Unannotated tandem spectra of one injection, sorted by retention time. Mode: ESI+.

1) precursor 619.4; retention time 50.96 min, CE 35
mz,intensity
181.2,72
221.1,139
222.1,65
347.5,80
352.3,172
353.4,305
365.7,105
393.5,64
407.1,196
415.4,67
526.4,129
527.5,301
538.2,77
539.3,454
583.3,189
587.3,168
600.5,95
601.4,999

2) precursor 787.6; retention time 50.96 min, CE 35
mz,intensity
290.4,77
336.8,214
464.8,76
504.3,999
505.2,171
509.3,103
522.4,598
523.5,196
535.2,138
583.6,105
618.8,112
645.1,164
674.8,168
740.5,646
741.6,350
768.6,258
769.5,399
778.5,111

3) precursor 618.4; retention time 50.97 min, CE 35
mz,intensity
221.2,190
225.3,125
286.5,92
299.3,100
311.3,105
352.3,771
365.3,105
375.2,109
378.2,96
407.3,242
472.2,220
525.5,379
526.5,883
538.3,999
582.3,249
587.2,111
600.3,925
603.4,102

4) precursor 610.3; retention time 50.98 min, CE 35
mz,intensity
195.2,135
196.2,57
236.1,74
237.3,42
365.2,81
366.2,129
368.2,51
369.2,96
397.2,509
398.2,949
435.3,38
436.2,55
437.2,126
448.2,611
449.2,999
577.3,50
578.2,327
592.2,44

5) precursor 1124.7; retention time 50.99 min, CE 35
mz,intensity
995.6,79
1038.6,50
1065.8,293
1066.6,999
1096.6,43
1105.8,31
1106.6,285

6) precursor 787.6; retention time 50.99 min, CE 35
mz,intensity
336.8,235
485.2,134
504.4,999
505.4,201
506.2,299
522.3,921
553.8,316
645.1,153
646.0,203
648.0,181
739.9,250
740.5,505
741.4,506
745.0,153
756.5,136
758.4,131
768.7,344
769.7,456

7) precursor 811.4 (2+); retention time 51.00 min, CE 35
mz,intensity
666.2,135
666.9,43
680.3,526
723.0,133
727.8,36
736.9,999
737.9,55
788.6,159
793.7,73
1065.4,35
1066.4,74
1164.5,70
1165.5,137
1166.6,45
1221.7,36
1222.5,62

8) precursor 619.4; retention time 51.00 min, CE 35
mz,intensity
221.2,224
287.3,133
311.3,187
347.3,183
352.2,193
353.3,310
407.2,485
408.3,135
473.5,198
526.3,208
527.3,302
538.8,167
539.5,347
559.3,309
561.4,167
583.3,147
587.2,548
601.4,999

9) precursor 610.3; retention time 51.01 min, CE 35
mz,intensity
195.1,122
196.1,58
224.4,34
236.2,71
237.2,33
365.1,86
366.2,110
368.2,58
369.2,75
397.2,559
398.3,873
436.1,94
437.1,141
448.2,613
449.2,999
577.5,93
578.3,330
593.1,32

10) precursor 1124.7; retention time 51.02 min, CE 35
mz,intensity
995.6,64
1038.7,45
1066.5,999
1096.6,42
1106.6,234

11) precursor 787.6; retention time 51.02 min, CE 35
mz,intensity
335.7,130
403.4,109
421.2,103
429.4,124
469.4,240
504.3,999
505.4,704
519.1,220
522.3,527
523.5,185
553.1,114
645.8,226
655.4,124
727.9,125
740.5,454
741.7,383
768.6,261
769.6,197

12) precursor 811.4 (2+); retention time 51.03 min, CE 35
mz,intensity
666.1,225
680.1,743
680.9,119
722.6,158
723.5,44
728.0,93
736.3,617
737.1,999
788.2,210
788.9,52
793.6,92
1065.4,66
1066.4,69
1164.5,179
1165.5,173
1166.6,57
1221.5,76
1222.6,79

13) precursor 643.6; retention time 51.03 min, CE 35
mz,intensity
195.1,60
347.3,58
399.2,126
413.3,44
414.3,47
431.2,450
432.2,177
450.2,92
478.2,183
479.3,44
520.5,46
532.6,34
583.4,66
593.4,35
597.3,44
599.4,40
625.2,999
626.2,56

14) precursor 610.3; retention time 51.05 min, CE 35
mz,intensity
195.2,151
196.2,56
236.1,55
365.1,71
366.2,153
368.2,90
369.3,88
397.2,594
398.3,983
436.2,109
437.3,99
448.2,743
449.2,999
550.3,34
577.3,78
578.2,344
592.3,36
593.3,47

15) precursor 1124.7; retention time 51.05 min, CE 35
mz,intensity
995.7,61
1038.6,43
1066.5,999
1106.6,228

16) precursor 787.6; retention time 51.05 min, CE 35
mz,intensity
283.2,118
325.4,161
358.2,143
439.2,160
466.1,270
493.6,155
495.2,165
504.3,999
505.4,309
523.3,171
553.9,188
603.3,273
645.7,294
674.6,163
720.4,163
740.7,459
741.8,325
769.0,334

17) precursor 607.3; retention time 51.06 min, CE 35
mz,intensity
363.3,35
395.2,368
396.3,32
547.2,999
548.2,149
575.2,77
579.3,31

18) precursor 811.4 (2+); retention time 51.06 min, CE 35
mz,intensity
665.9,52
666.5,154
679.8,182
680.5,547
722.8,173
723.5,42
727.7,63
736.7,999
737.4,303
788.4,249
793.6,114
1065.4,66
1066.4,70
1164.5,113
1165.5,182
1166.6,48
1221.6,50
1222.6,89

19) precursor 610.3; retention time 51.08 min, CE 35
mz,intensity
195.2,154
196.2,60
236.2,75
365.2,107
366.3,141
368.2,70
369.3,87
397.2,535
398.3,879
436.2,84
437.3,152
448.2,730
449.2,999
549.2,55
550.3,69
577.4,113
578.4,348
592.2,44

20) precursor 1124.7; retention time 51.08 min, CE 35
mz,intensity
995.5,68
1038.5,38
1066.5,999
1096.6,33
1106.6,252

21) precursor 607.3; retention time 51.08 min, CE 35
mz,intensity
395.2,249
547.3,999
548.3,150
575.3,69

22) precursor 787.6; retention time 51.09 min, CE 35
mz,intensity
317.3,110
320.0,147
331.2,97
492.3,272
504.3,999
505.1,292
506.8,136
520.3,161
522.4,327
553.7,137
603.3,133
614.4,142
644.4,133
659.8,93
725.4,182
740.5,274
741.5,785
769.6,300

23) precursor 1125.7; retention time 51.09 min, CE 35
mz,intensity
996.7,80
1039.6,49
1066.8,270
1067.6,999
1097.7,42
1106.7,30
1107.6,280

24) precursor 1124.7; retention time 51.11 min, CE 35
mz,intensity
995.7,73
1038.6,39
1065.7,207
1066.6,999
1096.6,41
1105.7,31
1106.6,274

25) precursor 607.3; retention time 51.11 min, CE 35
mz,intensity
395.2,184
547.3,999
548.3,152
575.2,64

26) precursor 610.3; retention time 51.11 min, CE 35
mz,intensity
195.1,158
196.2,57
236.2,56
365.2,85
366.2,108
368.2,90
369.2,60
397.2,559
398.2,818
436.1,90
437.1,80
448.2,713
449.3,999
549.3,104
550.3,82
577.4,111
578.4,338
592.3,42

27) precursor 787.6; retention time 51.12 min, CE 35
mz,intensity
375.2,125
491.1,326
504.2,999
505.3,439
506.6,188
507.4,183
522.4,673
523.3,175
536.2,177
553.7,201
554.5,237
603.4,165
609.5,116
617.3,168
740.6,227
741.7,733
743.2,122
768.7,219

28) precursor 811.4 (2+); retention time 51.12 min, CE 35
mz,intensity
666.3,109
666.9,37
679.9,100
680.5,449
722.8,110
723.6,41
728.1,44
736.9,999
737.9,49
788.5,203
793.7,82
994.5,32
1066.5,51
1164.5,69
1165.5,132
1166.5,56
1222.6,66

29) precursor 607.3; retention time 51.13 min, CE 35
mz,intensity
395.2,100
547.3,999
548.3,150
575.3,64

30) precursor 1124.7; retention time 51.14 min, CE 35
mz,intensity
995.6,63
1038.6,35
1066.5,999
1096.6,40
1106.6,266

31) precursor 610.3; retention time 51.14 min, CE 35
mz,intensity
195.1,154
196.2,45
236.1,62
365.2,68
366.2,134
368.2,58
369.3,105
397.2,495
398.2,921
436.2,58
437.1,94
448.2,607
449.2,999
549.3,95
550.4,102
577.3,45
578.3,288
592.2,57

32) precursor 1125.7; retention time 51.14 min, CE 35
mz,intensity
996.7,53
1039.7,37
1067.5,999
1097.6,36
1107.6,248

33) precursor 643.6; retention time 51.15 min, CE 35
mz,intensity
343.4,48
381.1,65
413.2,100
431.3,512
432.4,108
450.6,52
478.3,424
498.4,43
579.3,38
581.4,48
583.5,44
593.2,47
608.5,54
609.7,42
611.2,58
615.4,139
625.4,999
626.4,242

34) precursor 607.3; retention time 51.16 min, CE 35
mz,intensity
395.3,68
547.3,999
548.3,143
575.3,66

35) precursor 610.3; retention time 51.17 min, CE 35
mz,intensity
195.1,184
196.2,51
236.2,85
365.2,99
366.3,128
368.2,81
369.3,84
397.2,726
398.3,971
436.3,110
437.3,120
448.2,826
449.1,999
548.2,40
549.2,266
550.3,141
577.3,126
578.2,317

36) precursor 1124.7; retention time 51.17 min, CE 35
mz,intensity
995.6,68
1038.5,40
1066.5,999
1096.7,51
1106.6,217

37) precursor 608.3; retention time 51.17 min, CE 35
mz,intensity
395.2,41
396.3,55
547.3,673
548.3,999
549.2,83
575.2,31
576.2,58

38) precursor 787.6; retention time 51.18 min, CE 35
mz,intensity
469.9,304
491.4,521
492.2,373
493.5,366
504.5,963
505.5,302
522.4,802
535.3,276
536.1,281
537.4,703
608.8,699
649.5,302
740.4,799
741.5,999
768.8,948
769.5,991
770.5,582
787.4,317

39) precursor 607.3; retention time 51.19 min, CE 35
mz,intensity
395.2,59
547.3,999
548.3,150
575.2,68

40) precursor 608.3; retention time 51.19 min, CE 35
mz,intensity
395.2,50
396.3,54
547.3,702
548.3,999
549.2,66
575.2,37
576.3,65

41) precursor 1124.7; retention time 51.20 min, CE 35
mz,intensity
995.6,58
1038.7,40
1065.9,157
1066.7,999
1096.6,39
1106.7,276

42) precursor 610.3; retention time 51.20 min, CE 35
mz,intensity
195.1,148
196.2,66
236.2,80
365.2,59
366.2,140
367.9,57
369.3,75
397.2,499
398.2,929
436.1,63
437.2,106
448.2,615
449.3,999
548.6,64
549.4,151
550.3,189
577.4,54
578.3,360

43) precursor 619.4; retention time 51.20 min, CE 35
mz,intensity
221.3,92
275.1,115
300.2,101
312.2,129
347.1,129
352.4,228
353.4,180
407.3,218
472.6,110
473.5,94
526.3,525
527.4,528
539.3,999
559.1,116
583.5,210
587.2,113
600.4,313
601.4,777

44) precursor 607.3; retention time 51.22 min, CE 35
mz,intensity
395.3,54
547.3,999
548.3,142
575.3,59

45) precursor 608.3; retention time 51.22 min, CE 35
mz,intensity
396.2,39
547.3,793
548.3,999
549.2,74
575.3,46
576.2,63

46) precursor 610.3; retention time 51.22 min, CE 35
mz,intensity
195.1,161
196.2,60
236.2,78
365.2,83
366.2,93
368.3,89
369.3,67
397.2,584
398.3,834
436.2,126
437.2,113
448.2,711
449.3,999
548.3,62
549.3,349
550.3,224
577.3,66
578.2,307

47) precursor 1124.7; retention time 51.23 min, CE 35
mz,intensity
995.6,71
1038.5,51
1065.8,115
1066.6,999
1096.7,46
1106.6,293

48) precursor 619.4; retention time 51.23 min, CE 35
mz,intensity
221.1,123
225.3,102
347.2,115
352.2,267
353.4,255
393.4,96
407.2,261
408.2,103
437.3,97
473.4,218
525.5,89
526.3,165
527.4,353
539.4,731
559.1,108
583.4,143
587.1,208
601.3,999

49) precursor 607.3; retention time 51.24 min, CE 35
mz,intensity
395.3,47
547.3,999
548.3,146
575.2,71
579.4,32

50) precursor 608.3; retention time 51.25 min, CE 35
mz,intensity
395.3,30
396.2,34
547.3,772
548.3,999
549.4,74
575.3,45
576.3,61

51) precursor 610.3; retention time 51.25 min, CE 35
mz,intensity
195.1,174
196.3,53
236.3,79
365.2,80
366.2,130
368.3,87
369.3,75
397.2,612
398.2,941
436.2,81
437.3,114
448.2,770
449.2,999
548.5,131
549.3,376
550.2,284
577.2,97
578.2,356

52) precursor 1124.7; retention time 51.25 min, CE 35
mz,intensity
995.6,52
1038.7,32
1066.5,999
1096.6,32
1106.8,225

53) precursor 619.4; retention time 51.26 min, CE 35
mz,intensity
221.2,154
347.2,143
352.2,204
353.3,314
366.2,148
393.4,81
407.2,252
408.1,104
473.2,154
526.3,168
527.3,541
538.6,223
539.3,646
561.4,146
574.0,87
583.4,146
587.3,210
601.2,999

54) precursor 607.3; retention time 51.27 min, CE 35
mz,intensity
395.3,31
547.3,999
548.4,148
575.3,59

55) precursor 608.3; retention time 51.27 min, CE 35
mz,intensity
547.4,383
548.3,999
549.3,89
576.2,67

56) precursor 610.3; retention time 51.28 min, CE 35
mz,intensity
195.1,144
236.2,83
365.2,73
366.3,149
368.2,81
369.2,69
397.3,475
398.3,909
436.1,90
437.1,112
448.2,441
449.2,999
548.5,94
549.4,219
550.3,267
577.3,42
578.2,339
592.3,47

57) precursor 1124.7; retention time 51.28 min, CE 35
mz,intensity
994.7,33
995.6,61
1038.6,49
1065.8,400
1066.6,999
1096.7,41
1105.8,72
1106.7,254

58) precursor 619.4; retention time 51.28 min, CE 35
mz,intensity
221.2,175
286.8,272
347.3,237
352.3,334
353.4,650
379.4,189
393.2,224
407.4,640
473.1,254
526.4,298
527.3,994
538.7,465
539.4,999
559.4,155
583.4,261
587.2,444
600.6,229
601.3,922

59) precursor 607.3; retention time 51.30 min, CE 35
mz,intensity
395.3,34
547.3,999
548.2,159
575.3,59

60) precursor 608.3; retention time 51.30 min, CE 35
mz,intensity
547.2,598
548.2,999
549.3,60
575.2,32
576.2,59

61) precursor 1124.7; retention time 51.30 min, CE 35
mz,intensity
995.6,61
1038.7,44
1065.9,107
1066.6,999
1096.7,38
1106.6,256

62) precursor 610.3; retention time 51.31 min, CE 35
mz,intensity
195.2,155
196.2,77
236.2,101
365.2,100
366.2,112
368.2,48
369.2,113
397.2,512
398.2,876
436.1,80
437.2,132
448.2,607
449.2,999
548.1,103
549.2,309
550.3,305
577.2,87
578.2,339

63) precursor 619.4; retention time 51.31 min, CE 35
mz,intensity
221.2,131
287.0,112
299.9,100
347.3,116
352.3,275
353.3,321
393.2,95
407.3,559
473.4,150
526.4,237
527.3,422
538.4,130
539.4,999
559.0,200
583.4,172
587.3,186
588.2,122
601.4,839

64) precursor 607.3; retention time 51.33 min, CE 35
mz,intensity
395.2,34
547.2,999
548.3,150
575.2,60

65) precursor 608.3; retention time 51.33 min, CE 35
mz,intensity
396.2,35
547.3,500
548.3,999
549.2,82
575.3,31
576.3,61

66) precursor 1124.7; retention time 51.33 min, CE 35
mz,intensity
995.5,66
1038.5,42
1066.5,999
1096.7,38
1106.6,244

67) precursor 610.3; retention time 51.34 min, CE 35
mz,intensity
195.1,170
196.2,60
236.2,90
365.2,78
366.2,141
368.1,58
369.1,115
397.2,521
398.2,999
436.3,78
437.2,98
448.2,646
449.2,964
548.3,102
549.3,401
550.3,347
577.4,123
578.3,308

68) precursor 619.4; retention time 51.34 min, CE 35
mz,intensity
209.2,140
221.3,130
300.2,118
347.2,183
352.2,408
353.4,314
406.8,154
407.4,264
408.3,160
473.3,211
526.5,234
527.5,630
538.5,245
539.3,740
559.1,149
583.4,370
587.2,313
601.3,999

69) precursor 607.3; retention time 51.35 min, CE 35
mz,intensity
395.3,30
547.2,999
548.3,155
575.3,59

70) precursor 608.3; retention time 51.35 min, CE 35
mz,intensity
396.2,31
547.3,671
548.3,999
549.2,62
575.2,44
576.2,63

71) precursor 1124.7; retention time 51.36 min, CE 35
mz,intensity
995.0,37
995.6,86
1038.7,57
1066.1,481
1066.7,999
1096.7,52
1106.6,378

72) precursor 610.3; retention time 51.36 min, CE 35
mz,intensity
195.2,162
196.2,65
236.2,74
365.2,98
366.3,124
368.2,87
369.2,112
397.3,570
398.2,998
435.4,57
436.3,133
437.2,124
448.2,650
449.2,999
548.3,94
549.3,285
550.4,456
578.2,366

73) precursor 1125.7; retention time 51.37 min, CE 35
mz,intensity
996.6,58
1039.4,40
1067.5,999
1097.7,32
1107.6,235

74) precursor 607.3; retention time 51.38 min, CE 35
mz,intensity
395.2,31
547.3,999
548.3,173
575.3,65

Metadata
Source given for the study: Spinacia oleracea
MS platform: LTQ-FT (Thermo Fisher Scientific)
Sample: cultivar: Nihon; tissue: leaf; organism: Spinacia oleracea
Project: Comparison of leaf metabolites among spinach varieties
